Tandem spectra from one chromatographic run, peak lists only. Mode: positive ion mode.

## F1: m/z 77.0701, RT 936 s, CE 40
# >10%
59.0598, 60.0438, 77.0700

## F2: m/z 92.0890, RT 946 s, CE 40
# >10%
57.0522, 74.0785, 75.0625, 92.0889

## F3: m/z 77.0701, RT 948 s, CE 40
# >10%
59.0598, 60.0438, 77.0700

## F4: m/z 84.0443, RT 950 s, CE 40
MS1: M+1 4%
# >10%
56.0498, 84.0443

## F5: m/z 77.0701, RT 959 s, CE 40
# >10%
59.0598, 60.0438, 77.0700

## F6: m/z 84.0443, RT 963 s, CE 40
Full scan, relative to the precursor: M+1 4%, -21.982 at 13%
# >10%
56.0497, 84.0443

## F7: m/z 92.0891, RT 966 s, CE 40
# >10%
57.0523, 74.0785, 75.0625, 92.0891

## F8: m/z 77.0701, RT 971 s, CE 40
# >10%
59.0598, 60.0438, 77.0701

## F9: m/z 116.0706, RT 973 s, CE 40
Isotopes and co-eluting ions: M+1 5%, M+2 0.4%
# >10%
70.0651, 116.0705

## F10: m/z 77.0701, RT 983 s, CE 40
# >10%
59.0598, 60.0438, 77.0700

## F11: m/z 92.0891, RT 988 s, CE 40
# >10%
57.0523, 74.0785, 75.0625, 92.0890

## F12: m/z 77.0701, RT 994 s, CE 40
# >10%
59.0598, 60.0438, 77.0700

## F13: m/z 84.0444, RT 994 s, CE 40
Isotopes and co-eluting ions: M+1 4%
# >10%
56.0498, 84.0443

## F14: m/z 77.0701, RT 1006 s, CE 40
# >10%
59.0598, 60.0438, 77.0701

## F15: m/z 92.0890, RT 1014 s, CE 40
# >10%
57.0523, 74.0785, 75.0625, 92.0890

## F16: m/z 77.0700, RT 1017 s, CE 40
# >10%
59.0598, 60.0438, 77.0700

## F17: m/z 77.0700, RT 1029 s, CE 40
# >10%
59.0598, 60.0438, 77.0701

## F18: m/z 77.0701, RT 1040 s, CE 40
# >10%
59.0598, 60.0438, 77.0700

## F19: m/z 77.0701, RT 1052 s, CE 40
# >10%
59.0598, 60.0438, 77.0701

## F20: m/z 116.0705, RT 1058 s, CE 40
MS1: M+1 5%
# >10%
70.0652, 116.0706

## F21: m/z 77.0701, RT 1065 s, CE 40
# >10%
59.0598, 60.0438, 77.0701

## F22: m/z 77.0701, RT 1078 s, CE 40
# >10%
59.0598, 60.0438, 77.0700

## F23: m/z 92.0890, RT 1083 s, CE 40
# >10%
57.0523, 74.0785, 75.0625, 92.0890

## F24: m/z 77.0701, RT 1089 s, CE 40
# >10%
59.0598, 60.0438, 77.0700

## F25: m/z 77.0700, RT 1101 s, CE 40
# >10%
59.0598, 60.0438, 77.0700

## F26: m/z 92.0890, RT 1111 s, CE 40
# >10%
57.0523, 74.0785, 75.0626, 92.0890

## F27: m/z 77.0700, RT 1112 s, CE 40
# >10%
59.0598, 60.0438, 77.0700

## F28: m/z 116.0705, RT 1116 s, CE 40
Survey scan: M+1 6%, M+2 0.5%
# >10%
70.0651, 116.0706

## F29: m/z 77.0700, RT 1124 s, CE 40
# >10%
59.0598, 60.0438, 77.0700

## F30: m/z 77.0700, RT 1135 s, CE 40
# >10%
59.0598, 60.0438, 77.0700

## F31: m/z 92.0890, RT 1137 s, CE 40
# >10%
57.0522, 74.0785, 75.0626, 92.0890
# <10%
72.9248

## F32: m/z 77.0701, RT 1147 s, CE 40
# >10%
59.0598, 60.0438, 77.0700

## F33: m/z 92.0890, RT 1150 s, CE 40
# >10%
57.0523, 74.0785, 75.0625, 92.0891

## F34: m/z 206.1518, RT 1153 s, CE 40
# >10%
82.9977, 101.0083, 124.0243, 142.0348
# <10%
58.0653, 84.0807, 111.0039, 119.0187, 206.1514

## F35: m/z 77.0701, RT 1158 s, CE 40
# >10%
59.0598, 60.0438, 77.0700

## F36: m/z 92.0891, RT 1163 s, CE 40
# >10%
57.0522, 74.0785, 75.0625, 92.0890
# <10%
57.0497

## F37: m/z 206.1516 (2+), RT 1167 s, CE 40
# >10%
82.9977, 84.0807, 101.0083, 124.0242, 142.0348, 206.1516
# <10%
58.0654, 111.0040, 184.1568, 241.1547

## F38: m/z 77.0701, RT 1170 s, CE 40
# >10%
59.0598, 60.0438, 77.0701

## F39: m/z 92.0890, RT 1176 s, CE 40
# >10%
57.0523, 74.0785, 75.0626, 92.0891

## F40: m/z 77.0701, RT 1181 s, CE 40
# >10%
59.0598, 60.0438, 77.0700

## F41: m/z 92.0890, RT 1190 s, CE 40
# >10%
57.0523, 74.0785, 75.0625, 92.0890

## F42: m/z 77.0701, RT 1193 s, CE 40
# >10%
59.0598, 60.0438, 77.0700

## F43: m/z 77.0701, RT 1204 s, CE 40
# >10%
59.0598, 60.0438, 77.0700

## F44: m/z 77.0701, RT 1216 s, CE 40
# >10%
59.0598, 60.0438, 77.0701

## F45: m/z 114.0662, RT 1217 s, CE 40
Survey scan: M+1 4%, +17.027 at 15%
# >10%
86.0712, 114.0662

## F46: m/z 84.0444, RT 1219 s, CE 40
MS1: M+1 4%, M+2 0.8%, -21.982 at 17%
# >10%
56.0498, 84.0444

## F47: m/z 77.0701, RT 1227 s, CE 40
# >10%
59.0598, 60.0438, 77.0700

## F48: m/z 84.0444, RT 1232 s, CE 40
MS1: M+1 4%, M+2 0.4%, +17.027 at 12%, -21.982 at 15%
# >10%
56.0498, 84.0443

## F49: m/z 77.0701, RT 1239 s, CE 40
# >10%
59.0598, 60.0438, 77.0701

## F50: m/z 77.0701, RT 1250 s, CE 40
# >10%
59.0598, 60.0437, 77.0701

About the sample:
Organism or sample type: Mus musculus
Mass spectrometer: Thermo Q Exactive Orbitrap
Treatment: none (no isotopic labeling)
Extract: 80% methanol
Material: embryonic stem cell derived eye organoids
Strain: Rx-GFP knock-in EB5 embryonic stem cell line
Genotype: wild type
Sample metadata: chromatography: HILIC; XBridge BEH Amide (100 x 3.0mm, 3.5um)
Title: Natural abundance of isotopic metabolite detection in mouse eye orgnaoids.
